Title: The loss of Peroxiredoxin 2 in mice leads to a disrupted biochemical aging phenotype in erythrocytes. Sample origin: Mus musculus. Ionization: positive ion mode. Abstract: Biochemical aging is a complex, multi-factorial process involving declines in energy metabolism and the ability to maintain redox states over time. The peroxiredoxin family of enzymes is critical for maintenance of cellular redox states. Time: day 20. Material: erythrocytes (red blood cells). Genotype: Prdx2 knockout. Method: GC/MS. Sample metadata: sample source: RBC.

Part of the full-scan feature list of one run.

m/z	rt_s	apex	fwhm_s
209.2	285	1.2e5	2
95.0	285	1.2e5	2
174.2	285	1.0e5	1
94.0	285	9.8e4	2
250.5	285	8.3e4	1
179.2	285	8.3e4	1
167.2	285	8.2e4	1
123.1	285	7.7e4	1
152.1	285	6.6e4	1
146.2	285	2.2e5	3
191.1	285	1.4e5	4
182.3	285	6.5e4	2
221.2	285	6.5e4	2
190.1	286	3.1e5	2
133.2	286	1.6e5	2
65.7	286	9.4e4	2
218.2	286	9.3e4	1
189.3	286	7.7e4	1
163.6	286	6.7e4	1
163.2	286	1.8e5	2
96.2	287	2.1e5	1
68.0	287	1.7e5	1
102.1	287	1.6e5	1
169.3	287	9.6e4	2
206.7	287	2.2e5	2
95.2	287	7.1e4	1
187.2	287	6.3e4	2
187.8	290	1.2e5	3
85.0	290	6.6e4	2
87.1	291	8.6e4	1
189.3	291	6.9e4	4
93.1	291	6.6e4	1
206.1	291	6.3e4	5
66.2	291	1.4e5	2
90.1	291	1.4e5	1
221.3	291	6.4e4	1
80.2	292	2.7e5	1
107.0	292	2.6e5	1
57.1	292	2.4e5	1
56.1	292	2.2e5	1
79.0	292	1.5e5	1
53.0	292	1.5e5	1
133.1	292	1.1e5	1
71.1	292	9.7e4	1
131.1	292	9.4e4	3
97.0	292	8.5e4	1
60.1	292	1.3e5	2
267.0	292	1.1e5	1
355.2	292	6.4e4	5
86.9	293	9.5e4	1
125.8	293	7.4e4	3
56.1	293	2.5e5	2
203.3	293	2.0e5	1
101.1	293	1.7e5	1
58.2	293	1.6e5	1
146.3	293	1.3e5	3
116.0	293	1.1e5	2
84.1	293	7.9e4	2
142.3	294	1.7e5	1
141.6	294	1.1e5	2
71.2	294	1.1e5	2
191.1	294	8.4e4	2
140.7	294	7.1e4	1
69.1	294	2.5e5	2
167.1	294	1.7e5	1
209.3	294	7.1e4	2
194.2	294	1.5e5	1
281.1	295	2.0e5	2
282.1	295	7.0e4	3
149.1	295	9.1e4	2
101.4	295	1.5e5	2
204.3	295	1.4e5	2
225.2	295	1.2e5	1
176.2	295	9.6e4	1
66.0	295	1.0e5	2
145.7	296	9.0e4	1
100.1	296	1.0e5	3
209.1	297	1.0e5	3
190.7	298	6.8e4	1
206.5	299	1.4e5	5
148.9	299	7.9e4	4
145.7	300	6.8e4	1
56.1	300	1.3e5	3
66.1	300	9.2e4	3
82.2	300	7.3e4	1
144.3	301	1.3e5	2
131.1	301	1.4e5	1
187.9	301	2.5e5	2
59.1	301	1.3e5	2
117.1	301	1.2e5	1
129.2	301	1.1e5	1
70.0	301	1.0e5	1
209.1	301	9.9e4	3
203.2	301	6.8e4	2
266.3	302	9.2e4	1
268.1	302	1.7e5	1
251.1	302	9.2e4	1
269.1	302	8.6e4	1
265.3	302	7.5e4	1
209.2	302	7.1e4	5
190.2	303	7.2e4	4
119.9	303	8.2e4	3
65.9	304	6.8e4	1
170.2	304	1.3e5	1
97.1	304	8.3e4	2
96.0	304	7.1e4	2
76.5	305	1.7e5	3
185.5	305	8.5e4	1
142.3	305	7.2e4	1
59.1	305	2.2e5	1
117.2	305	1.2e5	1
187.2	305	8.0e4	1
133.1	305	1.1e5	5
70.2	305	9.1e4	2
193.3	305	8.6e4	2
145.8	305	7.3e4	2
146.4	306	2.1e5	2
84.5	306	6.8e4	1
85.4	306	2.2e5	2
58.1	306	1.5e5	2
69.9	306	8.8e4	2
130.4	306	9.8e4	2
148.1	306	1.5e5	4
56.2	306	1.1e5	2
216.2	306	9.5e4	1
66.1	307	6.3e4	3
131.1	307	8.1e4	3
187.4	307	7.3e4	2
209.3	307	6.7e4	1
267.1	308	1.9e5	2
355.2	308	1.7e5	1
70.9	308	6.6e4	5
204.3	308	1.1e5	2
190.3	308	9.4e4	2
193.2	308	9.4e4	4
206.3	308	7.3e4	2
115.9	310	6.8e4	3
210.2	310	1.1e5	1
209.1	310	1.0e5	6
195.1	311	9.3e4	1
56.0	311	8.4e4	2
267.2	311	6.3e4	1
146.4	311	1.0e5	1
170.0	311	8.6e4	1
205.9	311	8.2e4	2
76.1	313	1.1e5	3
242.3	313	2.1e5	1
96.2	313	9.2e4	2
100.0	313	1.8e5	2
241.2	314	9.5e4	2
206.3	314	1.1e5	2
267.2	314	1.1e5	1
191.1	315	1.6e5	2
117.2	315	1.3e5	1
120.1	316	7.0e4	1
55.1	316	1.0e5	1
187.9	316	6.8e4	2
206.4	317	9.3e4	1
179.3	317	1.3e5	1
59.2	317	9.9e4	1
131.2	317	7.9e4	1
151.0	317	7.5e4	1
72.3	317	2.6e5	2
119.9	318	8.7e4	4
196.3	318	1.5e5	1
69.1	318	2.3e5	2
84.2	318	2.2e5	1
100.2	318	9.2e4	2
195.9	318	9.1e4	1
71.2	318	9.0e4	5
206.1	318	7.4e4	3
68.3	319	1.1e5	3
282.1	319	8.9e4	1
283.2	319	7.8e4	2
281.1	319	2.7e5	2
146.4	319	1.9e5	2
57.2	319	1.5e5	1
79.0	319	1.0e5	2
145.5	319	8.4e4	1
78.1	319	2.3e5	1
70.1	319	2.2e5	2
89.1	319	1.5e5	1
120.2	319	1.3e5	1
119.2	319	1.0e5	1
96.1	319	9.9e4	2
103.0	319	9.8e4	1
187.9	319	9.6e4	3
104.1	319	9.0e4	1
50.4	319	8.7e4	1
55.0	319	8.6e4	2
106.1	319	7.5e4	1
115.3	319	6.9e4	1
63.2	319	6.9e4	2
66.1	319	6.5e4	6
62.2	319	6.4e4	1
90.1	320	2.6e5	1
133.1	320	1.3e5	2
51.2	320	1.2e5	1
56.1	320	1.1e5	2
199.3	320	9.8e4	1
